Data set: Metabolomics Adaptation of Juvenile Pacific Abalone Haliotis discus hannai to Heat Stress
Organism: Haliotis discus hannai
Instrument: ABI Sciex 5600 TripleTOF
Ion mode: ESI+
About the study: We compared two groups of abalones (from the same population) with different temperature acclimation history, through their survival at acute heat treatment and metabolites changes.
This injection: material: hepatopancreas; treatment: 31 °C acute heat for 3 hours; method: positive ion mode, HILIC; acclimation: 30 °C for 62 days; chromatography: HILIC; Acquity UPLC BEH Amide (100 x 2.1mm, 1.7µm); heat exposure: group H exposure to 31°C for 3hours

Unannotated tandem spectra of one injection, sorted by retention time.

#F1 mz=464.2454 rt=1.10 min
mz	86.100	203.139	157.134	185.131	104.073	120.085	171.142	177.109	199.177	205.095	227.174	319.147	326.208	343.015	71.086	143.082	147.067	149.071	190.089	197.110	209.028	214.144	217.107	228.146	234.127	237.124	245.059	253.183	256.065	260.104	262.102	273.057	286.082	298.209	327.081	332.156
I	100	73	58	44	8	8	8	8	8	8	8	8	8	8	4	4	4	4	4	4	4	4	4	4	4	4	4	4	4	4	4	4	4	4	4	4

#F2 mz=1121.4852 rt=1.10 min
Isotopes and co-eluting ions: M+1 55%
mz	535.256	533.245	587.213	531.242	534.255	551.265	589.244	663.312	1121.482	495.232	535.783	536.258	537.257	545.169	549.212	550.246	567.230	586.130	587.063	587.345	590.220	606.257	607.223	607.347	663.432	484.464	537.462	546.078	552.252	555.215	566.260	574.283	579.221	583.252	587.805	588.228
I	100	14	14	3	3	3	3	3	3	1	1	1	1	1	1	1	1	1	1	1	1	1	1	1	1	1	1	1	1	1	1	1	1	1	1	1

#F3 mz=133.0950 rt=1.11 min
mz	42.038	55.058	62.931	72.083	73.049	74.065	43.005	44.050	56.062	58.070	60.051	92.050	106.064	44.980	46.069	53.044	77.045	78.051	79.052	103.063	104.054	105.031	115.057	118.049
I	100	100	100	100	100	100	50	50	50	50	50	50	50	43	43	43	43	43	43	43	43	43	43	43

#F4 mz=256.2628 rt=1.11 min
mz	45.036	89.063	133.089	170.156	167.087	57.073	60.084	71.084	87.048	43.056	82.067	83.049	100.077	102.093	111.047	114.096	147.118	195.120	210.077	67.056	73.066	77.041	85.071	94.037	96.041	99.043	108.029	110.059	112.043	137.052	142.129	145.074	149.059	151.112	153.022	156.065
I	100	90	14	14	4	3	3	3	3	2	2	2	2	2	2	2	2	2	2	1	1	1	1	1	1	1	1	1	1	1	1	1	1	1	1	1

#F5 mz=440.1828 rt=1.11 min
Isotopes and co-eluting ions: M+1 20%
mz	318.304	256.258	120.087	180.070	88.042	263.138	327.130	163.041	87.048	89.061	101.063	102.096	107.053	144.069	300.297	422.210	45.036	70.069	90.057	91.056	104.052	105.062	109.104	132.101	133.092	135.082	136.041	143.091	149.093	161.096	177.096	191.109	199.108	208.072	212.238	214.076
I	100	81	27	22	18	18	18	13	9	9	9	9	9	9	9	9	4	4	4	4	4	4	4	4	4	4	4	4	4	4	4	4	4	4	4	4

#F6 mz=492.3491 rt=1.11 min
mz	492.343	180.068	236.242	135.082	137.057	154.037	161.094	164.112	175.102	199.102	201.099	203.143	213.076	250.089	254.135	263.140	252.042	260.162	274.261	275.011	276.128	277.194	279.109	288.089	293.139	307.162	309.086	312.254	313.173	384.109	394.331	396.930	397.132	405.153	409.962	410.278
I	100	7	7	4	4	4	4	4	4	4	4	4	4	4	4	4	3	3	3	3	3	3	3	3	3	3	3	3	3	3	3	3	3	3	3	3

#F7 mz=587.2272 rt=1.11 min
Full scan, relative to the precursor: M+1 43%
mz	587.219	543.238	527.207	511.210
I	100	1	1	1

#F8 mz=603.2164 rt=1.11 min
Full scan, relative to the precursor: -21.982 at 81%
mz	587.216	603.213	543.225	527.201
I	100	2	2	1

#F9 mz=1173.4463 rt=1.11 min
mz	587.223	603.219	527.204	559.212	585.198	586.232	587.332	588.245	1097.317	171.110	177.053	214.121	221.090	253.116	274.284	330.133	340.835	383.113	436.298	448.163	504.282	510.172	511.201	526.175	531.213	533.190	585.419	585.872	586.981	587.631	587.952	590.438	592.434	595.770	603.382	609.202
I	100	6	2	2	2	2	2	2	2	2	2	2	2	2	2	2	2	2	2	2	2	2	2	2	2	2	2	2	2	2	2	2	2	2	2	2

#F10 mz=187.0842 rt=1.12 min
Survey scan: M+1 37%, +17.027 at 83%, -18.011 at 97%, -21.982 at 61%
mz	88.021	144.086	41.042	109.110	110.108	169.052	55.055	70.066	71.014	72.048	82.063	83.088	86.097	95.039	97.063	103.062	104.052	111.056	114.093	117.076	118.057	121.067	124.101	127.039	159.076	43.021	44.014	46.066	56.056	57.036	60.045	67.056	69.074	75.048	77.043	101.009
I	100	100	67	67	67	67	33	33	33	33	33	33	33	33	33	33	33	33	33	33	33	33	33	33	33	29	29	29	29	29	29	29	29	29	29	29

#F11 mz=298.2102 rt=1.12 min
mz	282.051	266.016	86.100	136.067	137.079	45.036	55.058	59.054	67.058	74.055	81.068	85.033	87.054	95.048	110.059	114.065	117.063	127.034	143.024	150.057	151.030	154.125	157.138	163.093	164.038	181.058	194.078	198.135	208.023	221.055	236.071	254.171	263.040	280.072	280.272	174.085
I	100	75	50	50	50	25	25	25	25	25	25	25	25	25	25	25	25	25	25	25	25	25	25	25	25	25	25	25	25	25	25	25	25	25	25	21

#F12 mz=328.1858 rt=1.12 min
mz	114.093	198.153	170.152	98.986	119.090	60.051	69.074	71.086	85.065	100.077	108.054	109.106	131.123	145.102	184.134	206.116	227.181	241.157	267.064	45.037	82.069	88.118	91.058	93.073	95.091	117.066	120.044	121.102	127.038	132.081	133.089	146.061	147.046	151.109	157.045	158.050
I	100	53	27	18	14	9	9	9	9	9	9	9	9	9	9	9	9	9	9	5	5	5	5	5	5	5	5	5	5	5	5	5	5	5	5	5

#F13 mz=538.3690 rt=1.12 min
mz	283.048	417.026	281.054	147.063	505.103	343.007	223.063	282.051	328.960	415.028	149.062	211.142	341.009	356.253	510.261	70.069	73.048	148.067	207.033	240.130	301.057	321.182	326.970	353.222	416.045	449.220	239.080	247.143	259.202	274.280	279.095	299.061	314.204	316.122	324.193	342.011
I	100	81	71	36	34	30	24	24	24	24	18	18	18	18	18	12	12	12	12	12	12	12	12	12	12	12	6	6	6	6	6	6	6	6	6	6

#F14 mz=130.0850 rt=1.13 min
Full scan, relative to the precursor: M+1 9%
mz	70.069	103.058	77.044	43.058	68.054	41.043
I	100	6	3	1	1	1

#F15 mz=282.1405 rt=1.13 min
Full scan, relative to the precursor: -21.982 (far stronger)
mz	254.079	59.052	99.084	223.977	42.037	57.058	73.032	82.054	83.063	87.048	91.052	93.063	98.061	101.065	102.093	107.049	117.063	121.067	127.025	131.067	134.091	137.084	138.069	150.033	151.033	152.038	154.060	157.080	172.114	173.953	175.082	177.062	200.100	200.210	209.070	220.116
I	100	50	50	50	25	25	25	25	25	25	25	25	25	25	25	25	25	25	25	25	25	25	25	25	25	25	25	25	25	25	25	25	25	25	25	25

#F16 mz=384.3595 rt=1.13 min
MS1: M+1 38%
mz	384.355	59.052	96.085	175.136	252.089	362.253	83.087	99.084	108.085	117.097	192.066	300.290	97.067	101.091	109.066	114.059	120.064	149.133	156.065	164.035	179.112	208.070	213.158	214.012	219.089	256.272	292.202	344.101	366.142	223.975	226.167	228.040	231.135	234.151	246.220	251.164
I	100	19	11	11	11	11	8	8	8	8	8	8	4	4	4	4	4	4	4	4	4	4	4	4	4	4	4	4	4	3	3	3	3	3	3	3

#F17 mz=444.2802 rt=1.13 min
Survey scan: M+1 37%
mz	242.153	86.102	59.051	129.068	133.089	191.106	197.132	200.136	203.145	214.152	256.263	70.069	74.062	83.090	101.069	109.100	110.102	117.074	121.064	131.105	143.106	159.078	161.091	163.098	171.100	173.083	175.061	183.077	187.142	205.119	215.101	227.187	228.127	256.155	282.141	246.141
I	100	97	32	32	32	32	32	32	32	32	32	16	16	16	16	16	16	16	16	16	16	16	16	16	16	16	16	16	16	16	16	16	16	16	16	14

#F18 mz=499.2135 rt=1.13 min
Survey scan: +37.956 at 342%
mz	161.096	357.253	192.062	211.152	222.078	339.130	70.068	86.097	212.150	454.354	87.048	148.074	158.057	164.071	183.146	184.155	204.070	240.139	259.205	282.146	356.253	44.052	90.052	104.037	133.085	136.075	149.066	157.052	174.057	176.084	177.127	191.109	203.135	241.146	274.268	288.068
I	100	41	40	26	26	26	19	19	19	19	13	13	13	13	13	13	13	13	13	13	13	6	6	6	6	6	6	6	6	6	6	6	6	6	6	6

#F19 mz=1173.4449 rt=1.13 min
mz	587.230	1173.437	586.182	161.096	321.129	357.272	454.342	587.400	588.320	588.531
I	100	4	2	1	1	1	1	1	1	1

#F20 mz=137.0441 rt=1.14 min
mz	79.059	41.045	65.041	82.035	94.071	120.053	53.044	55.024	67.035	69.047	78.045	80.053	81.076	83.042	92.050	93.048	95.062	105.052	110.046	119.051	121.034	122.089	43.022	45.039	52.026	53.999	56.924	57.074	68.024	77.040	96.061	107.062
I	100	67	67	67	67	67	33	33	33	33	33	33	33	33	33	33	33	33	33	33	33	33	29	29	29	29	29	29	29	29	29	29

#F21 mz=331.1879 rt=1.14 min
mz	137.049	98.986	246.249	67.018	69.074	74.102	97.031	110.037	159.082	70.064	72.083	81.072	99.088	105.075	109.035	111.052	113.058	127.088	131.092	138.063	139.027	145.071	152.062	160.092	167.083	173.105	180.097	181.082	185.064	193.086	204.034	206.050	209.117	273.106	278.140	313.106
I	100	44	13	9	9	9	9	9	9	4	4	4	4	4	4	4	4	4	4	4	4	4	4	4	4	4	4	4	4	4	4	4	4	4	4	4

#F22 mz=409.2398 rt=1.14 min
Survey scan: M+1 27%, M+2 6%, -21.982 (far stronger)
mz	409.234	57.072	45.036	59.992	116.054	135.119	137.046	172.123	173.076	174.074	204.088	225.114	290.144	338.207	44.054	70.066	71.088	74.064	85.113	89.063	90.056	117.069	120.084	121.084	123.090	128.067	130.065	133.092	134.100	145.078	147.043	149.095	157.032	161.091	177.083	179.102
I	100	5	3	3	3	3	3	3	3	3	3	3	3	3	2	2	2	2	2	2	2	2	2	2	2	2	2	2	2	2	2	2	2	2	2	2

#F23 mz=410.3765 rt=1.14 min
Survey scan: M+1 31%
mz	96.083	108.088	87.048	101.059	290.137	45.039	57.077	67.056	81.077	104.053	115.080	116.059	117.062	120.078	131.117	133.080	134.079	136.073	161.102	162.061	170.033	173.094	177.090	187.144	195.126	196.093	204.192	231.146	250.038	392.127	82.069	274.112	281.174	284.089	285.092	287.070
I	100	100	67	67	67	33	33	33	33	33	33	33	33	33	33	33	33	33	33	33	33	33	33	33	33	33	33	33	33	33	29	29	29	29	29	29

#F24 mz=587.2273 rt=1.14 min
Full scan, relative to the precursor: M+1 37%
mz	587.219	543.228	511.204
I	100	1	1

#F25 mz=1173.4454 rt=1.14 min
mz	587.219	543.231
I	100	2

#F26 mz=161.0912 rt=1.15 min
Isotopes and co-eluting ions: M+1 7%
mz	44.054	90.059
I	100	3

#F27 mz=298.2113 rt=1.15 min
mz	86.096	157.138	249.987	266.016	282.051	69.073	81.069	136.065	41.043	56.053	57.076	73.033	83.087	87.049	91.058	93.073	95.084	97.069	100.074	110.050	111.071	127.037	128.037	143.007	145.076	147.090	151.062	157.031	171.112	173.129	174.129	185.094	192.059	214.045	225.110	236.056
I	100	100	100	100	100	67	67	67	33	33	33	33	33	33	33	33	33	33	33	33	33	33	33	33	33	33	33	33	33	33	33	33	33	33	33	33

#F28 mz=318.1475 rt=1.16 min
mz	256.263	70.068	102.093	88.076	187.109	300.287	72.083	74.065	43.057	56.053	71.089	81.074	86.100	103.056	117.071	119.088	146.114	150.116	170.096	44.052	57.069	84.092	91.059	95.092	104.054	107.052	111.078	112.036	120.085	121.065	123.081	131.092	134.084	143.086	144.067	154.070
I	100	24	18	17	12	6	4	4	3	3	3	3	3	3	3	3	3	3	3	2	2	2	2	2	2	2	2	2	2	2	2	2	2	2	2	2

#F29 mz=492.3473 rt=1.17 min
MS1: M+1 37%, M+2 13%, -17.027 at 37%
mz	492.343	79.059	81.072	87.044	93.069	105.069	108.012	120.082	127.031	132.102	137.097	143.082	145.063	147.082	161.059	175.097	181.056	189.129	219.143	231.103	250.089	266.064	289.121	314.161	325.191	354.166	457.330	474.226	490.792	107.088	290.250	291.203	296.714	297.130	301.082	302.214
I	100	4	4	4	4	4	4	4	4	4	4	4	4	4	4	4	4	4	4	4	4	4	4	4	4	4	4	4	4	3	3	3	3	3	3	3

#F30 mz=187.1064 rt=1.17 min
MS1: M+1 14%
mz	67.058	70.068	79.059	81.073	83.094	100.081	107.086	127.038	142.131	143.030	42.040	44.055	55.022	56.051	57.072	69.075	72.046	82.071	86.063	97.106	111.059	115.053	116.050	117.068	125.094	141.021	144.086	145.081	159.076	43.060	46.072	59.063	80.054	84.048	85.042	88.054
I	100	67	67	67	67	67	67	67	67	67	33	33	33	33	33	33	33	33	33	33	33	33	33	33	33	33	33	33	33	29	29	29	29	29	29	29

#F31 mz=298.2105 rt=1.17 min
mz	282.054	86.101	73.048	87.046	137.079	150.024	157.133	249.987	266.009	56.050	69.074	97.070	99.078	111.068	114.098	127.038	136.067	142.059	147.063	154.050	156.067	176.057	177.056	181.064	182.088	206.096	225.116	236.078	238.164	263.040	269.107	280.061	280.260	282.221	173.946	184.060
I	100	60	40	40	40	40	40	40	40	20	20	20	20	20	20	20	20	20	20	20	20	20	20	20	20	20	20	20	20	20	20	20	20	20	17	17

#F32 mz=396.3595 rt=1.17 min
mz	86.100	157.135	185.127	396.354	203.141	136.077	101.063	59.050	120.084	173.131	69.071	83.050	89.065	96.081	133.087	199.183	227.185	343.260	43.021	65.041	87.050	93.076	119.087	122.068	131.068	137.098	146.083	165.118	195.126	196.121	197.067	213.111	223.111	225.199	249.155	253.186
I	100	49	23	23	20	6	5	3	3	3	2	2	2	2	2	2	2	2	1	1	1	1	1	1	1	1	1	1	1	1	1	1	1	1	1	1

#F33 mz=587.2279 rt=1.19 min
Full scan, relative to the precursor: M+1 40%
mz	587.219	543.228	527.198
I	100	1	1

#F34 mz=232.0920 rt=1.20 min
mz	88.042	60.048	107.052	186.090	58.068	75.055	83.054	95.088	101.077	169.135	187.157	44.050	68.052	70.064	71.072	84.047	85.065	86.102	87.095	91.059	93.073	100.082	111.043	116.039	123.060	128.037	131.049	132.087	134.104	135.025	142.045	146.076	151.107	158.059	159.071	174.101
I	100	6	6	5	3	3	3	3	3	3	3	2	2	2	2	2	2	2	2	2	2	2	2	2	2	2	2	2	2	2	2	2	2	2	2	2

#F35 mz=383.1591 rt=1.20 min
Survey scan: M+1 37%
mz	258.063	101.062	107.049	115.077	159.106	160.120	175.078	181.126	191.070	236.093	81.062	87.048	88.051	91.054	96.083	133.069	135.069	136.082	137.079	147.075	149.065	151.073	157.062	161.078	162.138	167.068	173.072	174.094	179.068	180.106	190.087	192.109	193.082	197.100	203.059	204.070
I	100	67	67	67	67	67	67	67	67	67	33	33	33	33	33	33	33	33	33	33	33	33	33	33	33	33	33	33	33	33	33	33	33	33	33	33

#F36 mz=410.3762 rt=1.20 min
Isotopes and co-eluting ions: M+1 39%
mz	410.372	87.045	108.083	59.052	84.045	115.079	121.099	136.077	147.075	195.124	57.037	82.064	86.101	88.036	89.064	96.076	97.069	101.079	109.103	110.106	117.097	125.075	127.042	130.066	133.085	135.085	146.063	148.082	151.121	159.119	172.112	173.079	185.098	189.073	190.046	197.096
I	100	13	13	9	9	9	9	9	9	9	4	4	4	4	4	4	4	4	4	4	4	4	4	4	4	4	4	4	4	4	4	4	4	4	4	4

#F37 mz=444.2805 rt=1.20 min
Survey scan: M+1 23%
mz	86.097	228.135	242.151	200.142	203.143	111.064	130.060	131.125	133.080	149.060	152.038	161.094	165.093	168.064	174.066	181.054	185.123	188.118	192.053	197.132	211.103	217.169	218.096	238.107	265.191	277.150	282.297	284.073	296.162	297.152	302.097	315.173	319.074	327.226	329.141	426.132
I	100	23	23	12	12	6	6	6	6	6	6	6	6	6	6	6	6	6	6	6	6	6	6	6	6	6	6	6	6	6	6	6	6	6	6	6

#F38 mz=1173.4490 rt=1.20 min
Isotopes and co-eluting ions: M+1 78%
mz	587.219
I	100

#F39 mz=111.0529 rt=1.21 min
mz	82.055	81.049	83.065	54.038	55.059	42.038	56.055	96.077	41.046	65.043	69.051	95.067	53.042	55.907	57.043	60.048	61.009	66.035	67.060	70.068	71.051	76.026	77.040	84.047	91.059	93.046	94.041	109.042
I	100	38	23	8	8	5	5	5	3	3	3	3	2	2	2	2	2	2	2	2	2	2	2	2	2	2	2	2

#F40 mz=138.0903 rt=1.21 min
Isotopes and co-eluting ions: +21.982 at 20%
mz	42.036	77.043	82.055	122.072	69.048	81.049	83.061	94.063	111.096	121.081	123.084	43.021	44.046	54.043	65.043	66.038	67.060	68.016	70.029	78.031	79.056	80.051	92.053	93.048	95.080	96.061	97.045	105.043	108.085	110.063	120.073	56.055	76.031	79.897	84.994	98.061
I	100	100	100	100	67	67	67	67	67	67	67	33	33	33	33	33	33	33	33	33	33	33	33	33	33	33	33	33	33	33	33	29	29	29	29	29
